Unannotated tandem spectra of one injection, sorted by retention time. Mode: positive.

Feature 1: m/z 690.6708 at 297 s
strong (>30%): 428.2108 331.1594 269.1048 120.0800 323.1689 397.1619 226.1178 195.1129 429.2099 278.1466 485.2350 367.2333
medium (5-30%): 363.1748 395.2220 673.3347 217.0805 181.0953 235.1153 110.0706 234.1070 252.0789 573.3087

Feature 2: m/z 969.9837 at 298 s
strong (>30%): 428.2076 429.2147 616.8284 230.1118
medium (5-30%): 245.1181 120.0814 617.3312 110.0701 363.1790 213.1184 211.1434 472.2963 244.1220 561.3128 341.1763 816.5563 298.8262 711.2067 839.4311 235.1223 936.8295 270.1884

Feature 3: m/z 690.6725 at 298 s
strong (>30%): 428.2113 226.1167 331.1605 120.0808 269.1063 278.1489 429.2138 195.1108 323.1699
medium (5-30%): 485.2394 397.1655 235.1186 673.3405 212.1374 216.0991 380.1721 217.0817 296.1609 110.0706 526.2637 198.1248 363.1790

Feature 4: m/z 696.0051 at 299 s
strong (>30%): 428.2102 331.1595 226.1170 429.2189
medium (5-30%): 120.0810 413.1556 388.1695 526.2645 278.1510 296.1601 395.2296 104.0549 323.1685 410.2023 195.1152 217.0780 211.1441 221.1036 230.1160 234.1066 631.8069 411.1966

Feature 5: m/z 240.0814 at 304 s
strong (>30%): 178.1197 136.1108 179.1252
medium (5-30%): 109.0650 150.1273 148.0753 137.1150 137.0952 149.0767 238.1394 110.0691 119.0847 176.1142 157.1027 121.0864 138.1040 96.0450 95.0833 108.0832 109.0377 135.1080 102.0404

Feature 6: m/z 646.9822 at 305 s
strong (>30%): 428.2044 120.0783 331.1535 266.1204 226.1142 110.0698 395.2232 419.7101 363.1708 278.1441 323.1652 235.1127 296.1555
medium (5-30%): 195.1098 216.0934 628.2785 155.0899 500.2288 558.2720 249.0936 234.1033 315.1449

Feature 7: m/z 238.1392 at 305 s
strong (>30%): 178.1196 148.0732
medium (5-30%): 136.1107 179.1234 109.0625 150.1218 91.0534 238.1387 137.1110 137.0936 149.0764 121.0865
weak (<5%): 107.0702 119.0828 94.0642 120.0771 129.0977 133.1005 136.0759 112.0758 154.1196 135.0973

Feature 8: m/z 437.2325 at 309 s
strong (>30%): 280.1448 437.2326
medium (5-30%): 185.0699 167.0593 156.0763 211.1401 311.1719 308.1321 129.1033 267.1261 194.0767 188.0692 183.0785 213.0672 339.1308 168.0828 212.0848 281.1559 185.1649 219.1756 416.1323 435.2372

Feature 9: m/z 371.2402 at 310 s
strong (>30%): 371.2405
medium (5-30%): 329.1936 266.1229 273.1352 171.0556 110.0730 120.0861 136.0755 188.0453 258.1628 183.1463 211.1000 271.0954 170.1054 264.9989 97.0682 129.1025 233.0739 274.1367 91.0577 245.1479
weak (<5%): 123.0879

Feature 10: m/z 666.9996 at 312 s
strong (>30%): 244.1296 341.1824 120.0811 278.1496
medium (5-30%): 229.1543 217.1323 279.1577 237.1260 388.1751 159.1151 221.1045 296.1616 367.2360 183.1532 147.0768 342.1865 437.2025 632.3157 415.1674 413.1584 245.1357 397.1647

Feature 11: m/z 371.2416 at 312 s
strong (>30%): 371.2416 110.0726
medium (5-30%): 129.1033 330.1934 309.1407 264.7857 283.1256 101.1087 270.1922 166.0793 302.2005 200.1426 98.9866 120.0809 226.1657 250.1125 175.0909 103.0574 127.1234 271.1176 156.0747 226.1239

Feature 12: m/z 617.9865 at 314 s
strong (>30%): 244.1305 341.1841 235.1202
medium (5-30%): 120.0812 155.0942 266.1260 278.1524 147.0770 245.1299 296.1646 110.0722 227.1029 342.1880 419.7200 377.2165 181.1002 363.1779 573.3185 405.7246 315.1552 279.1552 252.1315

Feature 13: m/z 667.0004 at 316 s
strong (>30%): 244.1322 341.1877
medium (5-30%): 285.1009 120.0816 395.2238 493.2374 388.1677 147.0778 296.1593 342.1818 472.2415 195.1169 252.1383 167.1209 156.0820 266.1286 373.1673 153.0974 363.1768 526.2655 183.1482 377.2179

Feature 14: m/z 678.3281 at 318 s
strong (>30%): 325.1316 183.1511 353.1267 211.1463 258.0516 326.2092
medium (5-30%): 450.1790 326.1331 240.0452 184.1527 229.1552 120.0786 116.0712 212.1486 259.0557 354.1294 241.0434 451.1807 267.1290 563.2620 327.1357 527.2808

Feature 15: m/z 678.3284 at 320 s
strong (>30%): 325.1312 183.1508 211.1457 353.1256
medium (5-30%): 258.0539 326.1326 229.1538 240.0410 354.1308 450.1740 326.2074 212.1503 266.1248 116.0732 120.0822 205.1179 226.1173 323.1747 363.1772 203.1205 563.2664 235.1200

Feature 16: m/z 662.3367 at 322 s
strong (>30%): 244.1307 341.1814 278.1508 120.0822 269.1068
medium (5-30%): 235.1178 623.8251 195.1183 110.0707 245.1315 395.2319 199.1106 129.1023 397.1646 266.1286 485.2511 380.6679 342.1879 296.1584 121.0847 217.1358 155.0974

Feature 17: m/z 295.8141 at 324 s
strong (>30%): 110.0723 282.0531
medium (5-30%): 95.0627 186.1239 119.0849 120.0817 267.1708 183.0755 81.9894 151.0852 84.0468 181.1323 268.1562 250.0401 155.0834 111.0851 113.1029 117.0739 139.0960 180.0942 130.0668 142.9745

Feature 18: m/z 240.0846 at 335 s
strong (>30%): 209.0606
medium (5-30%): 110.0735 158.0808 172.0999 152.0681 153.0699 91.0595 117.0762 137.0965 192.7730 158.9292 93.0487 82.0668 195.1094 121.0987 147.0366 87.0417 121.0365 132.0467 95.1001 210.0661 231.1245

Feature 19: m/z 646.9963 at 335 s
strong (>30%): 428.2135 331.1617 110.0731 120.0809 266.1248 296.1602 235.1183 363.1751 315.1483 226.1210 183.1492 278.1507
medium (5-30%): 252.1358 217.0814 526.2703 419.7158 216.0994 299.1839 101.0706 305.1626 155.0934 323.1730

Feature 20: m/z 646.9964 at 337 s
strong (>30%): 428.2116 195.1126 419.7195 331.1593 120.0809 266.1240 278.1479 226.1193 363.1775 110.0707 235.1196 296.1583 323.1748
medium (5-30%): 558.2921 217.0787 429.2139 349.2229 101.0726 628.2903 527.2709 364.1806 167.1170

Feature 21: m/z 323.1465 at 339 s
strong (>30%): 323.1448
medium (5-30%): 251.1269 252.1314 123.1027 205.1185 84.9620 98.9786 170.0993 130.0957 135.0023 283.0535 253.0904 93.0483 280.1880 129.1047 170.8208 84.0447 186.1213 110.0730 139.1096 191.0790 220.0214

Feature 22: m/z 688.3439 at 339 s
strong (>30%): 335.1491 183.1498 363.1436 211.1442 428.2132 268.0730 326.2057 336.1525 195.1180
medium (5-30%): 364.1458 410.2061 104.0544 331.1593 116.0685 229.1506 365.1599 526.2711 278.1467 673.3436 429.2167 395.2349 682.3728

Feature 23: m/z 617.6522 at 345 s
strong (>30%): 244.1296 341.1788 120.0810 266.1222 278.1503 147.0766
medium (5-30%): 249.1025 363.1806 195.1146 104.0516 378.2249 419.7198 363.6787 559.2854 395.2258 339.2190 227.1041 526.2691 500.2416 126.0594 235.1188 296.1634

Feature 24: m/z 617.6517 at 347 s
strong (>30%): 244.1305 341.1821 278.1519 147.0767 363.1812 110.0713 266.1272 126.0561 367.2392
medium (5-30%): 155.0918 183.1490 120.0797 342.1808 573.3135 614.3353 574.3195 227.0998 397.2081 167.1204 419.7185 213.1263 567.2946

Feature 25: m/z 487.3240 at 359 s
strong (>30%): 487.3251
medium (5-30%): 445.2811 105.0708 296.1619
weak (<5%): 249.1078 453.2310 446.2669 207.0884 172.0937 365.7887 446.3063 115.0631 110.0776 133.0655 157.0802 158.0908 201.0092 262.0878 277.0834 114.0971 143.0055 380.1870

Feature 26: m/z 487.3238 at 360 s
strong (>30%): 487.3269
medium (5-30%): 339.1791 152.0807 141.0063 365.2377 195.0872 462.2813 369.1764 268.1142 364.1748 246.7626 242.9956 445.3018 151.0773 110.0705 347.1083 176.0777 317.0432 212.0552 399.2188 415.2231 311.1844

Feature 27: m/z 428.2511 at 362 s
strong (>30%): 428.2514 262.1908 368.2345
medium (5-30%): 344.1974 172.0978 285.1341 107.0888 249.1049 129.1026 354.2254 201.0854 269.1535 259.0918 239.0210 292.0715 312.1039 389.1787 180.9464 95.0575 181.1015 197.1333 215.1084

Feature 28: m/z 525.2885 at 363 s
strong (>30%): 525.2897
medium (5-30%): 490.2629 86.0941 384.4749 110.0664 203.0971 353.1819 426.9332 514.6835 169.1342 266.1224 134.0920 270.9564 293.2137 124.1131 172.1031 449.8304 511.5361 487.2350 128.0660 175.8934 221.7770

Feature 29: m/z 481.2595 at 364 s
strong (>30%): 481.2625
medium (5-30%): 172.0987 254.0965 158.0797 447.3800 162.0264 136.0719 98.0969 105.0354 119.0892 130.0918 271.1298 116.0725 305.0813 407.8501 164.0340 253.0564 327.1241 311.0824 189.1060 255.1604 394.4467

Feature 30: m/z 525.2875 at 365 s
strong (>30%): 525.2879
medium (5-30%): 266.1289 172.0959 110.0740 280.1656 438.1780 106.0483 217.1349 461.2642 523.2830 279.1518 478.2512 92.9030 283.0176 197.1414 123.0810 242.8683 313.1825 375.6743 465.1909 136.0798 296.1551

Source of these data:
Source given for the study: environmental samples
Acquired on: maXis
Preparation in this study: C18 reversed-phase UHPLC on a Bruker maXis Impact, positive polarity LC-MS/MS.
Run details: material: bacterial isolate; setting: cave
Title: Cave Bacteria Metabolic Profiling
MassIVE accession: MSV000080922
